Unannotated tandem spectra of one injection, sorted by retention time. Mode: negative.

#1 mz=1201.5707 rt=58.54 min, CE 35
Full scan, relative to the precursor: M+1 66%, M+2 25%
749.397,0.05|851.464,0.03|863.579,0.04|871.516,0.10|889.609,0.05|907.468,0.05|923.476,0.09|925.515,0.12|938.641,0.06|967.423,0.47|991.473,0.03|995.562,0.18|1009.479,0.18|1013.490,0.15|1031.605,0.06|1051.617,0.21|1055.368,0.04|1099.610,0.03|1141.550,0.33|1159.543,1.00|1182.488,0.07

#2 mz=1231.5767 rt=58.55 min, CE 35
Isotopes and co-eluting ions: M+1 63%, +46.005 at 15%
473.481,0.06|749.491,0.05|835.507,0.05|863.440,0.07|881.446,0.20|882.632,0.06|899.573,0.09|923.567,0.05|925.518,0.15|926.549,0.06|949.360,0.04|967.398,0.20|968.393,0.08|989.517,0.05|1007.353,0.05|1009.687,0.05|1025.479,0.28|1026.471,0.15|1043.520,0.41|1044.649,0.26|1051.459,0.27|1052.544,0.09|1061.592,0.10|1085.428,0.06|1171.493,0.20|1172.536,0.13|1189.547,1.00|1190.653,0.57

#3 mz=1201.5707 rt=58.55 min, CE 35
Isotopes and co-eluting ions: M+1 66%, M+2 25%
749.480,0.04|845.555,0.04|851.613,0.04|863.544,0.08|871.592,0.10|889.487,0.04|907.394,0.11|908.458,0.05|923.551,0.10|925.519,0.14|926.531,0.04|949.425,0.06|967.474,0.51|968.457,0.20|995.464,0.12|996.605,0.12|1009.408,0.11|1010.584,0.07|1013.533,0.18|1014.557,0.08|1051.513,0.19|1052.488,0.06|1055.495,0.06|1099.603,0.04|1141.508,0.34|1142.512,0.17|1159.529,1.00|1160.557,0.56

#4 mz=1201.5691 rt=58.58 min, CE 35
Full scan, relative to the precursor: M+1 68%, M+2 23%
605.485,0.04|749.373,0.03|763.494,0.07|851.530,0.04|863.570,0.05|871.587,0.12|907.507,0.10|923.409,0.09|925.496,0.14|938.639,0.03|949.327,0.05|967.538,0.50|977.605,0.03|995.517,0.17|1009.458,0.13|1013.552,0.16|1031.463,0.08|1051.528,0.16|1055.516,0.06|1099.489,0.03|1141.591,0.32|1159.506,1.00

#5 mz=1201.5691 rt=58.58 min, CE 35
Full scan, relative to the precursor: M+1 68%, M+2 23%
763.373,0.04|851.489,0.05|863.462,0.07|871.502,0.09|881.440,0.04|907.501,0.08|923.611,0.06|924.633,0.05|925.515,0.13|949.298,0.05|967.417,0.63|968.471,0.19|977.647,0.04|995.516,0.18|996.543,0.05|1009.495,0.10|1010.537,0.08|1013.596,0.18|1014.504,0.10|1031.553,0.03|1051.533,0.18|1052.584,0.07|1055.459,0.07|1056.382,0.04|1141.563,0.28|1142.605,0.18|1159.492,1.00|1160.657,0.59

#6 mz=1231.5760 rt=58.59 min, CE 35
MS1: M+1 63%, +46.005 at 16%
606.527,0.07|673.505,0.06|749.288,0.05|863.576,0.13|882.548,0.29|923.469,0.11|925.472,0.07|926.317,0.11|947.272,0.08|950.653,0.14|965.631,0.06|967.327,0.39|968.617,0.11|1007.628,0.09|1026.574,0.16|1043.510,0.42|1044.572,0.28|1051.402,0.18|1061.714,0.06|1062.821,0.07|1081.737,0.09|1103.648,0.07|1115.512,0.05|1171.595,0.32|1172.604,0.27|1189.594,1.00|1190.459,0.43|1210.429,0.11

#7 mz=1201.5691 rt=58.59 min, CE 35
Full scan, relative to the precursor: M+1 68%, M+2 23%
852.425,0.06|871.867,0.04|872.654,0.06|908.413,0.13|924.448,0.06|925.364,0.06|926.466,0.12|950.475,0.06|967.514,0.12|968.423,0.55|969.544,0.12|978.323,0.06|996.456,0.12|997.595,0.07|1009.925,0.09|1010.551,0.06|1011.578,0.05|1014.550,0.16|1032.474,0.10|1052.403,0.13|1053.489,0.06|1056.538,0.08|1118.688,0.06|1142.566,0.27|1143.517,0.12|1159.431,0.05|1160.545,1.00|1161.564,0.40

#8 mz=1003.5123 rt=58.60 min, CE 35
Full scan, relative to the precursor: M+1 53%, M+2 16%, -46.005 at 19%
571.418,0.47|617.803,0.25|661.282,0.56|677.609,1.00|707.365,0.42|713.311,0.80|858.494,0.27|909.488,0.25|940.532,0.45|943.316,0.35|969.240,0.40|985.325,0.19

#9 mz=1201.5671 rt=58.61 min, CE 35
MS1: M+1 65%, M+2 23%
750.483,0.04|852.546,0.04|864.490,0.04|872.524,0.09|908.427,0.09|924.452,0.04|925.489,0.05|926.405,0.09|927.303,0.05|950.361,0.04|967.571,0.22|968.481,0.47|969.569,0.08|996.470,0.17|1010.553,0.15|1014.570,0.17|1015.494,0.05|1032.670,0.05|1052.532,0.19|1053.508,0.05|1056.536,0.05|1057.525,0.05|1100.492,0.05|1142.561,0.41|1143.644,0.13|1159.668,0.11|1160.601,1.00|1161.626,0.33

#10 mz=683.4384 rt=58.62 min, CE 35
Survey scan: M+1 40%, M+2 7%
270.176,0.03|352.334,0.04|377.384,0.03|381.176,0.03|411.255,0.04|412.284,0.13|432.352,0.04|475.427,0.05|485.107,0.04|503.352,0.10|510.325,0.05|520.964,0.12|521.614,0.06|578.307,0.04|607.893,0.06|636.624,0.06|637.443,1.00|645.391,0.04|647.268,0.04|651.466,0.03

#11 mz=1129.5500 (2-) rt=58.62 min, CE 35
1057.518,0.14|1201.701,0.07|1907.496,1.00

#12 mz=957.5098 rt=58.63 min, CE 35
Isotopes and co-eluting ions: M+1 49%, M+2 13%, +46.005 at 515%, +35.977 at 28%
425.399,0.09|441.419,0.04|453.445,0.11|465.266,0.05|471.492,0.08|473.367,0.38|539.623,0.08|541.518,0.61|543.512,0.06|551.494,0.04|569.521,0.09|587.434,0.04|613.237,0.17|631.386,0.81|644.491,0.04|649.481,0.08|748.416,0.09|749.482,0.61|767.616,0.14|793.764,0.03|810.586,0.05|811.571,0.26|894.774,0.14|895.569,0.65|938.565,0.16|939.589,1.00

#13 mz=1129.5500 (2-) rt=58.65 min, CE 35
913.718,0.03|995.729,0.04|1057.575,1.00|1058.664,0.05|1083.730,0.04|1099.681,0.11|1159.556,0.09|1199.585,0.05|1200.554,0.10|1201.531,0.58|1347.789,0.04|1950.675,0.03|1952.067,0.03|1971.706,0.04|1979.622,0.04|1982.364,0.05|1987.572,0.04|1993.921,0.04

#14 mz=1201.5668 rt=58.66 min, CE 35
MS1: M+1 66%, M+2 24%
764.511,0.05|852.461,0.05|864.495,0.06|871.471,0.05|872.615,0.07|908.478,0.10|924.630,0.04|925.701,0.05|926.526,0.10|950.402,0.06|967.581,0.13|968.443,0.58|969.529,0.17|996.519,0.18|1010.446,0.16|1013.782,0.06|1014.639,0.15|1015.641,0.06|1032.607,0.05|1052.487,0.21|1053.427,0.06|1056.564,0.05|1057.598,0.05|1142.533,0.39|1143.664,0.14|1159.924,0.21|1160.611,1.00|1161.601,0.34

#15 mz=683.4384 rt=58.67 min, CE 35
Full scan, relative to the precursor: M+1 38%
247.037,0.03|259.239,0.03|411.285,0.04|434.057,0.07|454.304,0.08|475.414,0.06|503.509,0.08|521.247,0.08|588.333,0.05|637.363,1.00|639.332,0.04|644.644,0.04|660.982,0.07|665.067,0.09

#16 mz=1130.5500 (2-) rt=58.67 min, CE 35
995.594,0.04|1057.509,1.00|1058.470,0.79|1059.625,0.06|1099.415,0.05|1100.455,0.07|1159.483,0.15|1160.633,0.06|1201.484,0.80|1202.490,0.73|1203.660,0.07|1999.207,0.06

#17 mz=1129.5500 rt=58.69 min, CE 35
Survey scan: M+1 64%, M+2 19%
587.493,0.03|941.756,0.09|982.716,0.06|989.265,0.12|1021.586,0.06|1039.803,0.05|1041.317,0.04|1057.464,1.00|1058.611,0.03|1082.463,0.11|1084.904,0.10|1099.750,0.14|1110.924,0.03

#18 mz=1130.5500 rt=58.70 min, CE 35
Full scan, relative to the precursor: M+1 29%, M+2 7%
995.460,0.07|1057.552,1.00|1058.551,0.73|1059.638,0.06|1099.392,0.05

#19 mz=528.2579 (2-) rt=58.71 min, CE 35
519.469,1.00|941.529,0.14|942.564,0.05

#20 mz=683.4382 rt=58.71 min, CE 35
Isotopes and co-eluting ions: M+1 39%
267.304,0.04|475.538,0.07|479.768,0.05|489.853,0.04|520.336,0.04|521.391,0.06|523.964,0.05|525.348,0.08|628.154,0.07|636.809,0.07|637.547,1.00|639.349,0.05|642.123,0.04|646.364,0.08|651.419,0.08|673.925,0.06

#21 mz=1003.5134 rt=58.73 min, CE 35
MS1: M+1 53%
479.520,0.30|678.480,0.84|745.658,0.29|765.149,0.41|919.764,0.82|928.203,0.88|932.515,0.24|943.750,0.64|967.978,0.50|986.192,1.00

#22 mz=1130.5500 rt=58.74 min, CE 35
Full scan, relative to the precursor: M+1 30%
995.646,0.04|996.631,0.06|1057.612,1.00|1058.532,0.77|1059.552,0.08|1099.229,0.05|1100.044,0.04|1100.707,0.04

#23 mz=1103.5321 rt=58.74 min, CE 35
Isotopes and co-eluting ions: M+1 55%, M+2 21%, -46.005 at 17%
601.695,0.04|685.583,0.04|690.129,0.05|699.474,0.04|778.867,0.10|786.454,0.04|799.571,0.06|885.703,0.04|893.520,0.06|913.308,0.03|941.596,0.16|1041.405,0.13|1057.624,0.04|1058.944,0.11|1059.580,1.00|1084.257,0.04|1085.707,0.14

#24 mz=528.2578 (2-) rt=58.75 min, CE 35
519.455,1.00|941.556,0.17|942.601,0.04

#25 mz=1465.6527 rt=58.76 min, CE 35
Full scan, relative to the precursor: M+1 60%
696.620,0.23|737.887,0.37|747.508,0.37|812.480,0.24|951.712,0.12|1097.446,0.25|1185.554,0.60|1223.651,0.63|1303.217,1.00|1379.810,0.73|1387.175,0.85|1404.381,0.26|1405.736,0.44|1422.557,0.32|1436.571,0.42|1437.626,0.30|1446.550,0.48

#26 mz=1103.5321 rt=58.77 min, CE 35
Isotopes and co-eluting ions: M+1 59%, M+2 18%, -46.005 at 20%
614.943,0.03|799.550,0.06|928.531,0.07|941.323,0.10|972.212,0.04|973.586,0.03|977.587,0.04|1015.447,0.05|1057.652,0.04|1059.271,1.00|1059.992,0.13

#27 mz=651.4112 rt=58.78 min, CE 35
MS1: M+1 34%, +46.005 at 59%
409.448,0.04|425.304,0.03|427.448,0.13|443.337,0.03|455.268,0.03|465.313,0.06|473.493,0.22|475.486,0.30|481.403,0.18|499.690,0.04|511.581,0.03|517.532,0.10|521.495,0.03|529.441,0.33|533.463,0.05|535.710,0.05|547.489,0.07|571.552,0.10|575.401,0.03|591.514,0.18|633.523,1.00

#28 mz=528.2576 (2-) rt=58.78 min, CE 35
519.395,1.00|941.512,0.16|942.559,0.04

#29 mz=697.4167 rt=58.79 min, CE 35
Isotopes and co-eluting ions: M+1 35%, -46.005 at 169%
241.042,0.13|253.055,0.53|269.058,0.10|313.130,0.11|415.349,0.29|475.411,0.14|477.458,0.33|491.533,0.15|517.461,0.56|535.261,0.23|536.261,0.34|552.403,0.10|555.288,0.20|597.722,0.13|601.317,0.15|602.386,0.23|603.366,0.09|625.261,0.19|636.406,0.12|651.542,0.27|653.320,1.00|655.128,0.17|656.368,0.13|661.170,0.41|668.519,0.16|675.890,0.53|679.370,0.47|680.635,0.30

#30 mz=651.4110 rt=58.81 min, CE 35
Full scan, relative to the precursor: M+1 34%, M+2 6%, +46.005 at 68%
409.438,0.05|427.392,0.09|473.506,0.17|475.461,0.31|481.439,0.14|497.484,0.07|517.627,0.05|529.525,0.30|531.572,0.06|545.654,0.05|547.381,0.08|571.478,0.15|591.570,0.24|633.483,1.00

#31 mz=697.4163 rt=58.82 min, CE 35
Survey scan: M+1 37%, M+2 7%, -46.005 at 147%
206.978,0.11|252.962,1.00|259.216,0.35|269.204,0.36|327.309,0.23|367.230,0.13|476.750,0.19|486.057,0.34|493.465,0.12|535.360,0.19|547.394,0.25|549.909,0.14|593.479,0.13|597.196,0.14|600.377,0.20|601.577,0.11|611.511,0.25|651.575,0.47|652.551,0.21|653.633,0.28|654.907,0.87|661.289,0.71|673.637,0.17|674.371,0.11|675.393,0.81|676.142,0.20|679.099,0.88|680.031,0.66

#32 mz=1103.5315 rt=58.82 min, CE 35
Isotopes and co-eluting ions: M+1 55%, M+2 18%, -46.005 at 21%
429.096,0.07|527.959,0.19|669.574,0.08|703.453,0.06|737.283,0.10|777.684,0.07|785.651,0.11|802.572,0.09|850.114,0.12|856.558,0.10|924.061,0.17|928.596,0.20|941.688,0.81|945.862,0.07|958.539,0.40|968.151,0.11|999.405,0.13|1000.211,0.07|1016.135,0.05|1023.254,0.06|1039.149,0.06|1040.591,0.34|1042.602,0.08|1059.198,1.00|1059.802,0.98|1060.534,0.13|1084.803,0.05|1085.408,0.08

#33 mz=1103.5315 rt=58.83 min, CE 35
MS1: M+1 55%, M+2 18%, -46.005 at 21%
697.807,0.16|713.698,0.26|773.877,0.05|777.472,0.09|818.546,0.07|852.420,0.11|882.769,0.21|924.223,0.07|929.518,0.08|941.524,0.08|942.578,0.46|957.678,0.19|973.847,0.05|974.501,0.24|1002.572,0.12|1015.946,0.06|1016.822,0.10|1041.504,0.06|1042.849,0.09|1043.552,0.07|1044.811,0.09|1058.688,0.11|1059.449,0.36|1060.388,1.00|1061.028,0.34|1072.479,0.08|1086.129,0.23|1086.852,0.13

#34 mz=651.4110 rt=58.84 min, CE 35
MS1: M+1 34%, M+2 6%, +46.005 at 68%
425.457,0.05|465.507,0.05|469.370,0.03|473.461,0.17|474.448,0.06|475.460,0.29|476.455,0.11|481.461,0.14|482.565,0.04|497.324,0.04|499.328,0.04|503.515,0.03|517.517,0.05|518.571,0.04|529.498,0.23|530.614,0.21|531.476,0.06|532.445,0.05|547.450,0.05|571.581,0.11|572.447,0.06|591.455,0.11|592.454,0.08|633.452,1.00|634.425,0.45

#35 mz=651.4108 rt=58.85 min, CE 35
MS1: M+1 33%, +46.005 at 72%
407.426,0.03|411.465,0.03|425.398,0.07|427.377,0.21|455.492,0.04|463.355,0.04|473.458,0.20|475.550,0.23|481.542,0.25|497.593,0.04|499.563,0.06|511.580,0.04|517.557,0.16|529.498,0.48|531.529,0.05|533.504,0.03|547.628,0.08|553.504,0.07|571.581,0.12|591.536,0.24|633.467,1.00

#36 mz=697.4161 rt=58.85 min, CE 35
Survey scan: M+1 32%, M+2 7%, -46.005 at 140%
253.219,0.73|269.045,0.17|271.303,0.12|400.969,0.17|413.212,0.30|416.335,0.17|431.489,0.10|439.297,0.18|505.370,0.12|514.739,0.29|516.915,0.24|565.273,0.57|577.740,0.12|604.197,0.16|610.053,0.14|629.233,0.20|635.734,0.16|636.713,0.19|637.591,0.16|646.015,0.62|650.843,0.78|651.692,0.29|653.469,0.43|657.126,0.30|665.455,0.15|673.614,1.00|676.020,0.89|678.947,0.38

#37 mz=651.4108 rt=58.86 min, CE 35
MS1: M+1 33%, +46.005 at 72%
408.678,0.03|425.260,0.06|426.476,0.04|427.468,0.12|428.488,0.07|465.210,0.11|469.423,0.04|473.525,0.14|474.383,0.05|475.429,0.29|476.490,0.17|481.382,0.14|482.387,0.07|497.602,0.07|517.009,0.04|517.798,0.07|518.538,0.12|529.373,0.33|530.452,0.17|531.412,0.05|532.516,0.03|535.635,0.05|547.549,0.04|571.365,0.14|572.420,0.12|591.493,0.13|633.481,1.00|634.462,0.81

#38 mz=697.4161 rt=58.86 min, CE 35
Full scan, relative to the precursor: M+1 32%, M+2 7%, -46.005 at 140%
241.063,0.11|295.104,0.14|307.225,0.07|356.238,0.14|415.038,0.05|454.112,0.06|486.228,0.05|502.383,0.10|517.622,0.05|518.496,0.06|536.084,0.10|543.330,0.10|554.318,0.04|566.444,0.13|572.738,0.29|580.339,0.06|609.932,0.10|613.334,0.04|614.604,0.17|637.607,0.10|651.503,0.16|652.420,0.11|654.400,0.12|655.291,0.04|661.750,0.20|668.678,0.04|674.713,0.06|680.195,1.00

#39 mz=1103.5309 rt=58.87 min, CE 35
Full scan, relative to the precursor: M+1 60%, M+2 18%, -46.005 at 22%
457.279,0.07|772.303,0.08|852.500,0.15|865.946,0.09|904.256,0.12|942.947,0.08|959.476,0.04|973.459,0.09|978.706,0.09|983.672,0.13|998.829,0.13|1013.435,0.41|1016.249,0.06|1038.808,0.07|1041.887,0.12|1042.563,0.05|1047.862,0.04|1059.351,0.04|1060.147,1.00|1060.926,0.05|1073.088,0.07|1084.237,0.08

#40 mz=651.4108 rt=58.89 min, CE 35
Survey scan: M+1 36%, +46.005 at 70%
409.472,0.03|410.445,0.04|473.471,0.19|474.507,0.09|475.487,0.34|476.476,0.13|481.498,0.15|482.422,0.06|497.591,0.06|499.584,0.05|517.538,0.10|529.416,0.40|530.379,0.16|531.477,0.08|532.425,0.06|533.674,0.04|547.618,0.04|548.404,0.04|553.343,0.03|571.516,0.10|572.444,0.08|591.503,0.19|592.483,0.06|633.456,1.00|634.476,0.47

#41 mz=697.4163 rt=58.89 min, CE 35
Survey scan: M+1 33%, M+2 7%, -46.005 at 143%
223.247,0.14|227.249,0.08|253.142,0.09|254.302,0.07|277.089,0.06|281.201,0.12|313.169,0.11|357.238,0.09|373.180,0.06|374.371,0.09|412.396,0.12|415.267,0.22|432.887,0.09|438.075,0.09|439.416,0.12|440.026,0.07|451.930,0.06|469.333,0.12|493.190,0.15|533.538,0.12|535.527,0.12|536.541,0.14|652.600,0.08|661.777,0.10|675.369,0.13|676.236,0.33|680.404,1.00|682.227,0.19

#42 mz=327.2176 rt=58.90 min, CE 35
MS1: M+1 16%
155.129,0.03|165.149,0.07|171.169,0.88|177.094,0.05|182.850,0.04|185.157,0.04|193.175,0.05|201.132,0.09|203.203,0.04|209.249,0.15|211.121,0.44|221.110,0.19|227.207,0.03|229.154,1.00|239.246,0.18|247.197,0.09|273.226,0.11|289.280,0.04|291.265,0.86|309.317,0.32

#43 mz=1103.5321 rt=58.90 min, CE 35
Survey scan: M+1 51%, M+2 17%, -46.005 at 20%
921.873,0.19|927.472,0.06|942.762,0.18|956.625,0.03|994.227,0.06|999.803,0.13|1005.860,0.28|1018.494,0.05|1041.411,0.22|1043.540,0.15|1045.481,0.10|1048.223,0.23|1059.203,0.05|1060.416,1.00|1086.398,0.27

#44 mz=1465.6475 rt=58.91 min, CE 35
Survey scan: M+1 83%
757.456,0.76|1018.712,0.16|1231.467,1.00|1259.894,0.46|1303.502,0.12|1423.239,0.61|1429.392,0.42|1435.933,0.26|1444.833,0.25|1447.330,0.18

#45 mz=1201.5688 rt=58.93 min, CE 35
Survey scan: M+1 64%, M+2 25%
587.426,0.05|605.606,0.04|631.469,0.05|719.546,0.06|749.283,0.06|763.504,0.06|809.375,0.05|851.437,0.06|863.555,0.09|871.510,0.17|881.387,0.05|889.456,0.05|907.547,0.14|923.470,0.13|925.462,0.16|949.521,0.07|959.529,0.05|967.453,0.76|977.519,0.08|995.584,0.27|1009.461,0.16|1013.440,0.25|1031.575,0.09|1051.531,0.30|1055.553,0.07|1099.661,0.06|1141.605,0.27|1159.487,1.00

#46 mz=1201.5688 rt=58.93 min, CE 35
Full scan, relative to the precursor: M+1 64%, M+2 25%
719.518,0.10|749.500,0.07|851.510,0.06|863.470,0.13|871.628,0.16|881.726,0.07|907.353,0.12|923.509,0.08|924.795,0.10|925.527,0.21|926.448,0.09|949.387,0.07|959.544,0.07|967.455,0.99|968.398,0.43|995.497,0.30|996.435,0.13|1009.457,0.15|1013.523,0.46|1014.537,0.21|1031.604,0.18|1032.583,0.07|1051.521,0.33|1052.500,0.17|1141.526,0.23|1142.469,0.14|1159.504,1.00|1160.541,0.63

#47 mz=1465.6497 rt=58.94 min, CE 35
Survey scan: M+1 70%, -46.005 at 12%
970.288,0.43|1214.508,0.20|1260.022,0.57|1289.193,0.43|1332.913,1.00|1348.405,0.26|1364.789,0.32|1405.654,0.35|1437.032,0.15|1446.794,0.99

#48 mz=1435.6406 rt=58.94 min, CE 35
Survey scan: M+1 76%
877.442,0.26|919.317,0.15|923.545,0.08|1009.521,0.07|1025.567,0.09|1033.432,0.10|1043.509,0.08|1051.729,0.09|1067.340,0.09|1075.315,0.10|1085.508,0.06|1093.503,0.23|1169.583,0.15|1187.527,0.37|1205.448,0.27|1223.513,0.07|1229.521,0.45|1247.560,0.60|1255.628,0.06|1271.541,0.07|1273.699,0.10|1289.557,0.66|1331.444,0.18|1333.417,0.09|1375.546,0.61|1392.991,0.07|1393.618,1.00|1417.309,0.26

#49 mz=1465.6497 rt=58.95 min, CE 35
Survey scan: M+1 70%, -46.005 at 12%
1082.433,0.06|1105.749,0.03|1106.394,0.15|1199.729,0.04|1205.870,0.09|1216.451,0.06|1285.412,0.12|1305.948,1.00|1406.669,0.14|1421.774,0.06|1424.596,0.19

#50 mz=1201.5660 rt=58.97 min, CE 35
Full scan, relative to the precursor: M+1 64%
473.383,0.03|587.448,0.06|701.686,0.03|719.463,0.05|749.607,0.05|763.411,0.09|851.598,0.06|863.551,0.10|869.607,0.04|871.588,0.10|881.589,0.06|889.344,0.05|907.462,0.12|923.589,0.13|925.544,0.12|949.308,0.04|959.564,0.04|967.514,0.79|995.478,0.24|1009.405,0.17|1013.593,0.39|1031.476,0.07|1051.513,0.35|1055.484,0.08|1099.631,0.06|1117.555,0.05|1141.622,0.19|1159.573,1.00

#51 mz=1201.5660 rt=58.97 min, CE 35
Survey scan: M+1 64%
719.460,0.08|763.578,0.06|863.528,0.10|869.338,0.07|871.573,0.14|907.455,0.10|923.564,0.16|924.567,0.08|925.557,0.15|926.683,0.08|949.295,0.06|967.451,0.90|968.538,0.41|995.473,0.23|996.583,0.15|1009.411,0.19|1010.391,0.11|1013.480,0.25|1014.581,0.14|1031.555,0.09|1051.516,0.30|1052.488,0.13|1055.443,0.07|1117.404,0.06|1141.579,0.20|1142.653,0.21|1159.477,1.00|1160.609,0.53

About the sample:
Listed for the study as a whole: food metagenome, blank sample
Acquired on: LTQ-FT (Thermo Fisher Scientific)
This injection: food: Tofu; organism: food metagenome
Project: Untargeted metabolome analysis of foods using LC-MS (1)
